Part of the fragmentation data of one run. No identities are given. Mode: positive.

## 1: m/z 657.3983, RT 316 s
strong (>30%): 657.399
medium (5-30%): 655.383 655.038 654.386 629.401 628.719 628.383 628.046 377.207 264.936 228.963 215.139 188.077 177.086 166.061 157.096 146.065 144.047 133.054 115.041 89.020
weak (<5%): 99.044

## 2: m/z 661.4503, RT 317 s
strong (>30%): 661.450
weak (<5%): 658.406 658.062 657.923 657.728 645.887 645.630 645.373 643.388 619.403 346.940 268.984 264.939 188.943 188.077 177.086 166.063 136.044 133.054 102.028 89.022

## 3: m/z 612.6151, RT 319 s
strong (>30%): 612.615
medium (5-30%): 591.101 590.846 590.597 590.350 214.946 177.085 144.047 133.054 89.021
weak (<5%): 601.865 601.359 375.192 333.179 331.156 232.112 228.963 221.119 195.063 188.079 166.062 124.048

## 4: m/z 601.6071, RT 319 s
strong (>30%): 601.606
medium (5-30%): 599.026 598.692 590.343 580.101 579.842 579.595 579.345 210.094 188.078 177.085 166.063 144.047 133.054 89.021
weak (<5%): 599.360 568.589 568.335 557.828 289.147 228.961 221.118

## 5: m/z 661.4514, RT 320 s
strong (>30%): 661.451
weak (<5%): 659.451 658.398 658.077 645.652 645.383 623.375 619.400 590.345 579.594 264.937 228.964 210.094 195.061 177.087 133.053 129.073 104.958

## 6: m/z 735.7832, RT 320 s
strong (>30%): 735.782
medium (5-30%): 706.763 706.431 706.098 177.087 166.062 133.054
weak (<5%): 733.454 721.103 720.768 707.100 691.750 691.422 677.075 333.179 254.125 221.118 210.093 188.078 144.047 102.031 89.020

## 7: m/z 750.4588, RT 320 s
strong (>30%): 750.458
medium (5-30%): 721.778 721.444 721.105 720.771 706.427 706.095 177.087 166.065 144.046 133.054 89.021
weak (<5%): 748.119 735.781 735.448 706.763 692.422 691.761 691.423 232.107 221.116 188.078

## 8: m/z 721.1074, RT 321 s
strong (>30%): 721.106
medium (5-30%): 691.753 691.421 133.053
weak (<5%): 719.100 706.765 706.431 706.093 692.422 692.089 677.413 677.078 676.754 289.148 232.107 221.117 210.096 188.077 177.086 166.063 144.046 89.021

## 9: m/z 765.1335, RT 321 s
strong (>30%): 765.133 735.782
medium (5-30%): 750.127 736.784 736.116 735.448 721.774 721.437 721.109 720.773 707.099 706.765 706.432 706.097 691.754 691.418 210.094 177.085 166.062 133.054 89.021
weak (<5%): 750.469

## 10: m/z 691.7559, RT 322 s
strong (>30%): 691.754
medium (5-30%): 662.401 662.068
weak (<5%): 689.749 689.409 677.081 676.746 663.067 662.737 647.727 647.397 333.174 289.147 232.108 221.117 210.095 188.078 177.085 166.062 144.047 133.054 89.021

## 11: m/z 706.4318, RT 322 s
strong (>30%): 706.430
medium (5-30%): 677.747 677.413 677.079 676.743 662.405 662.068 177.087 133.054
weak (<5%): 704.415 691.752 691.416 678.078 662.731 648.068 647.730 647.393 210.092 188.081 166.063 144.046 89.020

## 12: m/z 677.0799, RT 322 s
strong (>30%): 677.078
medium (5-30%): 648.060 647.729 647.392
weak (<5%): 675.070 674.735 662.405 662.070 648.724 648.396 633.054 632.719 333.180 331.166 289.147 210.094 188.078 177.086 166.063 144.046 133.055 89.021

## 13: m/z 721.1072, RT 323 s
strong (>30%): 721.105
medium (5-30%): 719.494 692.425 692.089 691.754 691.422 677.074 676.745 662.738 662.067 166.063 133.055
weak (<5%): 677.418 663.070 662.400 648.062 647.732 210.094 188.079 177.086 144.045 89.021

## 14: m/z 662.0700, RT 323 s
strong (>30%): 662.069
medium (5-30%): 633.052 632.717
weak (<5%): 660.399 657.367 648.060 647.730 647.394 633.724 633.386 618.386 289.144 221.117 210.093 188.078 178.090 177.085 166.063 144.047 133.055 102.031 89.021

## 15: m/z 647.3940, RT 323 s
strong (>30%): 647.393
medium (5-30%): 618.375 618.043 133.054
weak (<5%): 645.633 645.383 644.700 640.044 633.046 632.722 619.383 619.041 618.711 333.175 289.146 221.118 188.078 177.087 166.063 144.047 124.049 89.021

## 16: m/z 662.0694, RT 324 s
strong (>30%): 662.068
medium (5-30%): 633.389 633.051 632.716 133.053
weak (<5%): 660.052 659.707 659.428 659.374 647.725 633.722 618.378 618.042 289.147 232.109 221.119 210.093 188.079 177.087 166.063 144.047 89.020

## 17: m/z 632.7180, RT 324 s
strong (>30%): 632.717
medium (5-30%): 603.698 603.366 133.055
weak (<5%): 630.711 630.358 630.030 625.701 625.365 612.620 604.365 604.031 588.694 333.180 331.159 289.146 232.109 188.078 177.086 166.063 144.046 89.021

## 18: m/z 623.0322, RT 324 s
strong (>30%): 623.031 558.014 540.003 477.984
medium (5-30%): 541.007 475.990 457.976 455.982 415.965 413.969 393.962 351.949 331.942 289.928
weak (<5%): 395.957 373.954 353.947 329.946 290.912 125.958

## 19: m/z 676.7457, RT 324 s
strong (>30%): 676.744
medium (5-30%): 648.059 647.729 647.395 133.056
weak (<5%): 662.407 648.731 648.398 633.387 633.059 632.721 619.050 618.710 618.379 618.048 228.965 210.093 188.079 177.086 166.063 144.047 89.020

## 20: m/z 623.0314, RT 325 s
strong (>30%): 623.032 558.015 540.004 477.984
medium (5-30%): 541.007 475.989 457.978 455.982 415.964 413.969 393.962 373.954 351.947 333.938 331.941 329.947 290.914 289.929 269.920
weak (<5%): 353.944 287.932 125.959

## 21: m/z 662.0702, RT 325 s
strong (>30%): 662.069
medium (5-30%): 633.050 632.716 177.085 166.063 133.055
weak (<5%): 660.386 659.889 659.376 647.396 633.724 633.387 618.037 603.374 346.944 333.177 232.110 221.117 210.094 188.078 144.048 89.021

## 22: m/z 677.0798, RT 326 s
strong (>30%): 677.080
medium (5-30%): 648.397 648.065 647.728 647.391 632.715 188.076 166.064 133.053
weak (<5%): 662.070 655.058 633.054 618.038 603.364 289.147 232.108 228.965 221.116 177.084 144.046 128.921 89.020

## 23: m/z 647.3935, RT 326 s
strong (>30%): 647.392
medium (5-30%): 618.374 618.042 133.055
weak (<5%): 645.385 645.032 644.699 644.007 632.725 618.710 604.036 603.701 346.942 228.963 221.116 210.092 188.078 177.086 175.068 144.046 124.045 89.021

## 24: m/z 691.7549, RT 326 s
strong (>30%): 691.757
medium (5-30%): 662.732 662.406 662.068 647.391 633.048 228.961 144.046 133.054 89.021
weak (<5%): 677.071 676.754 647.723 632.716 618.032 333.181 331.167 245.117 188.079 177.085

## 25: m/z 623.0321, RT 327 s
strong (>30%): 623.032 558.015 540.004 477.983
medium (5-30%): 541.006 475.989 457.979 455.982 415.965 413.969 395.956 393.963 351.949 331.942 289.930
weak (<5%): 373.955 353.942 333.936 329.946 291.922 290.912 269.919

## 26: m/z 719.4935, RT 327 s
strong (>30%): 719.493
medium (5-30%): 717.452
weak (<5%): 717.956 677.444 677.069 662.735 662.393 618.039 306.931 230.937 228.963 188.943 177.087 133.054

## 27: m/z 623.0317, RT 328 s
strong (>30%): 623.031 558.014 540.003 477.984
medium (5-30%): 541.005 475.988 457.979 455.981 415.965 413.969 395.960 393.962 373.956 351.949 331.941 329.947 290.911 289.928 287.931 269.919
weak (<5%): 353.944 291.924

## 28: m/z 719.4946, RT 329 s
strong (>30%): 719.494
medium (5-30%): 717.956
weak (<5%): 717.454 692.109 691.416 677.443 662.749 519.271 392.976 228.961 186.971 177.086 144.046 133.054 89.021

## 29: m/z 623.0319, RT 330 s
strong (>30%): 623.032 540.003 477.985
medium (5-30%): 558.014 541.007 475.989 457.979 455.981 415.964 413.969 393.962 353.945 351.948 331.941 291.925 289.929 269.921
weak (<5%): 373.955 329.945 290.915 287.932 125.959

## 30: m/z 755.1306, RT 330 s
strong (>30%): 755.129
medium (5-30%): 726.109 725.782 725.443 710.766 166.063 144.046 133.055
weak (<5%): 751.518 740.791 740.462 740.119 726.447 711.107 696.430 696.090 232.110 221.096 210.092 188.076 177.084 89.020

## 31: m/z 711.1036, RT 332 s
strong (>30%): 711.102
medium (5-30%): 681.749 681.416 133.053
weak (<5%): 708.436 707.481 696.429 696.103 682.416 682.087 666.747 652.064 519.255 333.183 289.146 232.109 221.119 210.092 177.086 166.062 144.046 89.021

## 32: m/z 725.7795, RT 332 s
strong (>30%): 725.779
medium (5-30%): 696.759 696.426 696.089 133.053
weak (<5%): 723.971 723.461 710.770 697.099 682.080 681.751 681.416 667.746 652.061 519.256 221.118 210.094 188.080 177.087 166.064 144.047 89.020

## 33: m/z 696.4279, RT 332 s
strong (>30%): 696.425
weak (<5%): 693.464 693.408 681.757 681.417 667.747 667.411 667.073 666.742 652.399 265.147 228.962 221.117 210.093 188.078 177.086 166.062 144.046 133.054 124.046 102.033 89.021

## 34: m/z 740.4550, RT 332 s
strong (>30%): 740.454
medium (5-30%): 711.437 711.104 710.771 696.421 696.094 681.739 681.412 519.252 228.964 177.086 133.053
weak (<5%): 738.486 737.476 737.430 711.777 701.393 697.104 696.765 682.413 166.063 144.045

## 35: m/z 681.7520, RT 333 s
strong (>30%): 681.752
medium (5-30%): 652.734 652.399 652.061 519.259 133.054
weak (<5%): 679.440 666.741 653.414 653.067 638.059 637.717 520.258 289.144 254.125 228.962 210.095 177.087 166.062 144.048 124.048 89.020

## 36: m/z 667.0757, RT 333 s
strong (>30%): 667.075
medium (5-30%): 637.720 637.385 519.255 195.064 133.055
weak (<5%): 664.466 664.378 652.396 638.723 638.056 622.718 520.262 363.160 289.148 228.962 221.115 188.079 177.087 166.063 144.049 89.022

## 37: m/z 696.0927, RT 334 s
strong (>30%): 696.093
medium (5-30%): 693.444 667.411 667.077 666.743 652.401 652.059 638.052 637.719 637.389 228.964 177.087 144.046 133.054
weak (<5%): 693.945 667.746 638.389 622.712 232.108 188.078 166.062 89.022

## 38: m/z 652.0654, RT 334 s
strong (>30%): 652.066
medium (5-30%): 623.051 622.713 177.086 133.055
weak (<5%): 650.412 649.919 649.413 645.391 637.395 623.374 608.036 519.252 289.146 268.980 265.145 228.961 221.117 188.080 166.061 144.045 89.021

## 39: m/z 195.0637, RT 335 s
strong (>30%): 138.035
medium (5-30%): 195.064 123.010 110.036 83.020

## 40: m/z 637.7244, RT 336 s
strong (>30%): 637.723
medium (5-30%): 635.411 634.389 608.375 608.035 228.962 133.054 89.021
weak (<5%): 635.703 635.036 634.895 565.346 519.259 392.978 352.961 333.180 306.927 276.135 268.979 230.936 177.085 166.061

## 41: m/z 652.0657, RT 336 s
strong (>30%): 652.065
medium (5-30%): 650.413 649.912 649.411 623.050 622.713 608.031 519.255 188.076 177.085 133.054
weak (<5%): 649.727 649.132 637.376 623.373 615.699 608.718 290.990 228.962 210.094 166.062 89.022

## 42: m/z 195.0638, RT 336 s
strong (>30%): 195.063 138.035
medium (5-30%): 123.010 110.036 83.020

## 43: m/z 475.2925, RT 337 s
strong (>30%): 363.161 307.095 251.028
medium (5-30%): 364.164 308.098 252.032

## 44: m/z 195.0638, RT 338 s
strong (>30%): 195.063 138.035
medium (5-30%): 123.009 110.036 109.005 83.021
weak (<5%): 139.038

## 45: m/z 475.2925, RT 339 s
strong (>30%): 363.162 307.095 251.028
medium (5-30%): 364.165 308.099 252.032

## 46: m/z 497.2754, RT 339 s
strong (>30%): 497.273 441.208
medium (5-30%): 442.214 385.147 186.971 104.957
weak (<5%): 495.323 172.955 128.920 64.933

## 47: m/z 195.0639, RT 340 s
strong (>30%): 138.035
medium (5-30%): 195.063 123.010 110.036 83.020

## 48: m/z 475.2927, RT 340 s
strong (>30%): 363.160 307.095 251.028
medium (5-30%): 364.163 308.100 252.033 104.957

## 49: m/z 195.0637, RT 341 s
strong (>30%): 138.035
medium (5-30%): 195.063 123.009 110.036 83.021
weak (<5%): 109.005

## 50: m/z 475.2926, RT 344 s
strong (>30%): 363.162 307.095 251.028
medium (5-30%): 364.165 308.098 252.032 104.956

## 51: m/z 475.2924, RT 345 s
strong (>30%): 363.161 307.095 251.028
medium (5-30%): 364.164 308.099 252.031 104.956
weak (<5%): 419.226

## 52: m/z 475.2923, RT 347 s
strong (>30%): 363.162 307.095 251.028
medium (5-30%): 419.225 364.165 309.103 308.101 252.031 186.971 104.956
weak (<5%): 254.964 228.963

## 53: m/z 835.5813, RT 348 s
strong (>30%): 835.580
weak (<5%): 683.273 519.258 228.963 214.945

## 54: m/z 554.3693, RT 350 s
strong (>30%): 554.370
medium (5-30%): 228.963
weak (<5%): 552.633 551.630 224.920 195.062 186.969 128.922 117.058 104.957 64.935

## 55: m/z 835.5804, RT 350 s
strong (>30%): 835.580
weak (<5%): 791.797 519.249 228.962 104.957

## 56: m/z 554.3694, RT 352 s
strong (>30%): 554.369
medium (5-30%): 228.963
weak (<5%): 323.151 254.963 195.061 186.973 104.956

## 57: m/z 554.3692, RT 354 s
strong (>30%): 554.368
medium (5-30%): 228.963 186.972
weak (<5%): 229.134 195.065 104.956

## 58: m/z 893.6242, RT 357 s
strong (>30%): 893.623
weak (<5%): 353.254 270.956 228.965

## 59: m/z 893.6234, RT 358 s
strong (>30%): 893.623
weak (<5%): 354.259 353.251 228.969 186.970

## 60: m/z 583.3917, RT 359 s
strong (>30%): 583.391
weak (<5%): 519.257 353.257 305.250 304.247 266.870 254.964 228.963 214.945 186.971 184.864

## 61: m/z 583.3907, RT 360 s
strong (>30%): 583.391
weak (<5%): 553.860 519.257 306.241 305.252 304.249 302.230 268.980 228.965 190.918 186.972 104.957

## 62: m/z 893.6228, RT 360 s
strong (>30%): 893.623
weak (<5%): 891.570 434.964 394.947 228.959

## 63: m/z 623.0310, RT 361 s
strong (>30%): 623.031 558.014 540.004 477.985
medium (5-30%): 583.391 541.006 475.989 457.977 455.981 415.966 413.968 393.962 351.949 331.941 290.913 289.928 287.931 269.920 125.958
weak (<5%): 391.967 291.925 228.961

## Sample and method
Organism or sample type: Paenibacillus
MS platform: impact HD
Preparation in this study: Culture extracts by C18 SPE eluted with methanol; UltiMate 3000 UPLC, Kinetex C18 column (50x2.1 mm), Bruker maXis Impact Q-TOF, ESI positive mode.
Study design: Paenibacillus cultures were grown in nutrient broth or BHI medium supplemented with coffee extracts or other additives (S1, S2) at several doses. Cultures were sampled at 48 h and 96 h to see how additives change the metabolome.
Sample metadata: time: 96 h; medium: Nutrient Broth; treatment: coffee extract; material: bacterial culture extract
Dataset: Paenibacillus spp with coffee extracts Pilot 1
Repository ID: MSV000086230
